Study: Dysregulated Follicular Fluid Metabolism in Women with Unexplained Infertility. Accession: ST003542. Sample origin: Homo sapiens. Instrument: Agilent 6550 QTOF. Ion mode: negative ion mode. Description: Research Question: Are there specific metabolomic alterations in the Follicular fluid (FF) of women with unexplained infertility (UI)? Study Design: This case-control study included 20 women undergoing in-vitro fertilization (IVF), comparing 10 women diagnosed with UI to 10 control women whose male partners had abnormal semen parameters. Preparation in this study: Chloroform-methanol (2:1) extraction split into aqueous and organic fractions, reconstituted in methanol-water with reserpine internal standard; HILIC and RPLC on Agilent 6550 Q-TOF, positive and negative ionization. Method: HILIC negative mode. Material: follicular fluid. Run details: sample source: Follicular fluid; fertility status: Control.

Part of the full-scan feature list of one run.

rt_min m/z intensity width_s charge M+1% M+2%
3.07 250.8585 8.4e2 98 - - -
3.07 217.8516 8.4e2 19 - - -
3.07 239.8985 7.6e2 11 - - -
3.07 256.8195 7.0e2 10 - - -
3.07 238.8795 5.8e2 20 - - -
3.07 305.8191 5.1e2 39 - - -
3.07 296.9760 4.9e2 7 - - -
3.07 354.8374 3.6e2 10 - - -
3.07 232.9181 3.6e2 14 - - -
3.12 169.8328 9.6e2 77 - - -
3.12 263.8399 9.3e2 12 - - -
3.12 200.8052 8.3e2 51 - - -
3.12 162.8984 8.0e2 18 - - -
3.12 192.8695 6.7e2 17 - - -
3.12 248.9093 4.8e2 11 - - -
3.12 346.8100 4.1e2 10 - - -
3.12 288.7512 4.0e2 21 - - -
3.12 128.8769 3.9e2 27 - - -
3.12 284.7557 3.6e2 33 - - -
3.17 292.8356 8.3e2 48 - - -
3.17 182.8961 5.4e2 11 - - -
3.17 245.8668 4.3e2 15 - - -
3.17 392.7274 4.3e2 25 - - -
3.17 298.8329 3.8e2 21 - - -
3.17 256.7750 3.5e2 16 - - -
3.17 189.8691 2.8e2 10 - - -
3.18 266.8336 6.0e2 9 - - -
3.18 284.8400 4.9e2 12 - - -
3.18 611.1449 4.2e2 10 - - -
3.20 221.9255 6.2e2 7 - - -
3.20 233.9116 5.0e2 10 - - -
3.20 300.8031 4.9e2 6 - - -
3.20 298.7417 4.5e2 26 - - -
3.20 304.9426 2.9e2 13 - - -
3.22 262.8472 5.3e2 20 - - -
3.22 206.9713 5.2e2 18 - - -
3.22 120.9356 5.0e2 23 - - -
3.22 205.9538 4.4e2 15 - - -
3.22 178.8283 4.1e2 11 - - -
3.22 168.9888 3.5e2 15 - - -
3.22 288.9491 3.4e2 16 - - -
3.23 143.8648 9.0e2 18 - - -
3.23 244.9600 8.4e2 27 - - -
3.23 251.9874 8.0e2 10 - - -
3.23 127.8697 7.7e2 109 - - -
3.23 222.8087 6.8e2 25 - - -
3.23 181.8379 4.2e2 9 - - -
3.25 314.8227 7.7e2 21 - - -
3.25 217.8488 7.4e2 12 - - -
3.25 148.8642 3.5e2 10 - - -
3.27 294.8329 8.7e2 21 - - -
3.27 196.8949 8.2e2 14 - - -
3.27 166.8329 7.4e2 131 - - -
3.27 261.8131 6.2e2 18 - - -
3.27 336.7861 6.1e2 19 - - -
3.27 216.8081 5.7e2 38 - - -
3.27 439.0949 5.5e2 10 - - -
3.27 224.8407 4.1e2 10 - - -
3.27 330.8732 4.1e2 11 - - -
3.27 234.8810 4.0e2 13 - - -
3.27 168.9489 3.6e2 23 - - -
3.28 135.9012 9.2e2 103 - - -
3.28 231.8681 6.4e2 25 - - -
3.34 223.7990 8.5e2 11 - - -
3.34 161.9256 6.7e2 52 - - -
3.34 208.8655 5.6e2 19 - - -
3.34 170.9885 4.3e2 22 - - -
3.34 243.9599 4.2e2 20 - - -
3.35 258.8152 7.6e2 42 - - -
3.35 235.9247 7.1e2 67 - - -
3.35 220.8083 6.8e2 24 - - -
3.35 265.8370 6.4e2 16 - - -
3.35 260.8789 5.2e2 7 - - -
3.35 182.9018 4.2e2 15 - - -
3.37 239.9022 7.4e2 59 - - -
3.37 141.8911 6.1e2 20 - - -
3.37 326.8527 4.6e2 12 - - -
3.37 178.8227 3.9e2 18 - - -
3.37 252.9869 3.8e2 23 - - -
3.39 162.8975 7.4e2 12 - - -
3.39 104.9265 6.6e2 21 - - -
3.39 162.0194 5.6e2 57 - - -
3.39 310.8221 4.4e2 30 - - -
3.39 488.9907 4.0e2 6 - - -
3.39 250.8987 3.1e2 12 - - -
3.43 183.9134 8.1e2 29 - - -
3.43 165.0417 6.5e2 8 - - -
3.43 371.9050 6.5e2 11 - - -
3.43 463.0296 6.1e2 7 - - -
3.43 146.9614 4.4e2 12 - - -
3.43 127.0046 3.6e2 5 - - -
3.44 458.0893 8.9e2 12 - - -
3.44 194.9431 7.0e2 25 - - -
3.44 278.9183 6.3e2 32 - - -
3.44 181.8920 4.8e2 17 - - -
3.44 524.9678 4.5e2 7 - - -
3.44 304.0598 4.2e2 8 - - -
3.44 320.8823 3.3e2 12 - - -
3.46 226.9266 7.2e2 38 - - -
3.46 259.0185 5.8e2 28 - - -
3.46 522.9701 5.7e2 12 - - -
3.46 193.8600 5.5e2 50 - - -
3.46 350.7913 4.2e2 11 - - -
3.46 294.7478 3.7e2 18 - - -
3.48 183.9100 8.6e2 16 - - -
3.48 184.9449 6.6e2 55 - - -
3.48 208.8786 6.0e2 18 - - -
3.48 236.8292 5.0e2 13 - - -
3.48 225.8965 4.8e2 30 - - -
3.48 149.0449 4.8e2 13 - - -
3.48 160.9770 3.8e2 18 - - -
3.48 296.9792 3.6e2 22 - - -
3.53 266.8324 4.6e2 11 - - -
3.55 100.9136 7.9e2 20 - - -
3.55 187.8732 7.8e2 10 - - -
3.55 314.8803 7.8e2 31 - - -
3.55 217.0820 7.7e2 13 - - -
3.55 208.9158 7.6e2 45 - - -
3.55 587.1322 7.4e2 15 - - -
3.55 161.9467 5.5e2 28 - - -
3.55 138.9088 5.3e2 8 - - -
3.55 304.9122 4.5e2 22 - - -
3.55 134.9887 4.4e2 42 - - -
3.55 296.7480 3.5e2 13 - - -
3.55 332.8739 3.3e2 17 - - -
3.56 154.9742 5.6e2 30 - - -
3.56 150.9812 5.2e2 53 - - -
3.56 239.8969 4.9e2 12 - - -
3.56 121.0289 4.6e2 52 - - -
3.56 148.9501 4.3e2 11 - - -
3.60 177.8452 8.7e2 9 - - -
3.60 163.8430 8.0e2 20 - - -
3.60 248.9052 4.8e2 32 - - -
3.60 224.8371 4.0e2 19 - - -
3.60 272.8415 3.6e2 13 - - -
3.61 161.8460 7.0e2 14 - - -
3.61 264.8448 4.5e2 22 - - -
3.61 254.8172 3.6e2 8 - - -
3.63 283.2641 5.4e2 30 - - -
3.63 209.9988 5.4e2 53 - - -
3.63 148.9470 5.1e2 15 - - -
3.63 363.0536 4.6e2 57 - - -
3.63 137.0244 4.0e2 8 - - -
3.63 195.0517 3.7e2 14 - - -
3.63 256.7796 3.3e2 26 - - -
3.65 216.8985 9.8e2 13 - - -
3.65 194.9464 8.0e2 55 - - -
3.65 177.8422 6.7e2 37 - - -
3.65 294.8366 6.4e2 16 - - -
3.65 206.9717 4.7e2 9 - - -
3.65 296.8048 4.3e2 15 - - -
3.65 250.8963 3.8e2 23 - - -
3.66 175.9557 4.6e2 22 - - -
3.68 167.0212 5.1e2 14 - - -
3.73 185.8743 4.1e2 9 - - -
3.73 126.8816 3.9e2 9 - - -
3.73 308.8237 3.4e2 16 - - -
3.75 102.9482 7.9e2 59 - - -
3.75 256.8194 7.0e2 25 - - -
3.75 253.8261 5.3e2 64 - - -
3.75 181.8379 3.8e2 25 - - -
3.75 101.9409 3.2e2 15 - - -
3.75 611.1456 2.9e2 10 - - -
3.77 244.9588 5.2e2 23 - - -
3.77 123.9005 5.0e2 16 - - -
3.77 259.0233 4.5e2 9 - - -
3.78 234.8326 7.2e2 27 - - -
3.78 163.8389 6.4e2 19 - - -
3.78 258.8187 5.1e2 8 - - -
3.80 166.9177 8.0e2 18 - - -
3.80 179.0529 7.6e2 8 - - -
3.80 133.0109 6.1e2 16 - - -
3.80 170.9867 4.9e2 28 - - -
3.80 320.8469 4.4e2 6 - - -
3.82 312.8772 7.4e2 11 - - -
3.82 136.9115 6.6e2 24 - - -
3.82 298.8299 4.1e2 12 - - -
3.82 310.8812 4.1e2 18 - - -
3.83 303.1323 5.7e2 14 - - -
3.83 266.8338 4.0e2 11 - - -
3.83 316.8759 3.8e2 9 - - -
3.83 236.7583 3.6e2 18 - - -
3.85 304.9129 4.0e2 35 - - -
3.85 187.8679 3.9e2 6 - - -
3.87 217.8493 7.0e2 40 - - -
3.87 231.8681 4.8e2 13 - - -
3.87 296.9781 3.3e2 20 - - -
3.87 193.8594 2.9e2 14 - - -
3.92 232.8311 7.8e2 44 - - -
3.92 114.9881 5.4e2 11 - - -
3.92 148.9479 5.3e2 12 - - -
3.92 181.8968 4.0e2 8 - - -
3.94 120.9374 4.7e2 11 - - -
3.94 225.8963 3.5e2 20 - - -
3.95 180.9018 7.6e2 13 - - -
3.95 203.7997 6.4e2 22 - - -
3.95 162.0205 4.7e2 13 - - -
3.95 192.8885 4.3e2 19 - - -
3.95 342.9701 3.9e2 11 - - -
3.95 301.8247 3.0e2 7 - - -
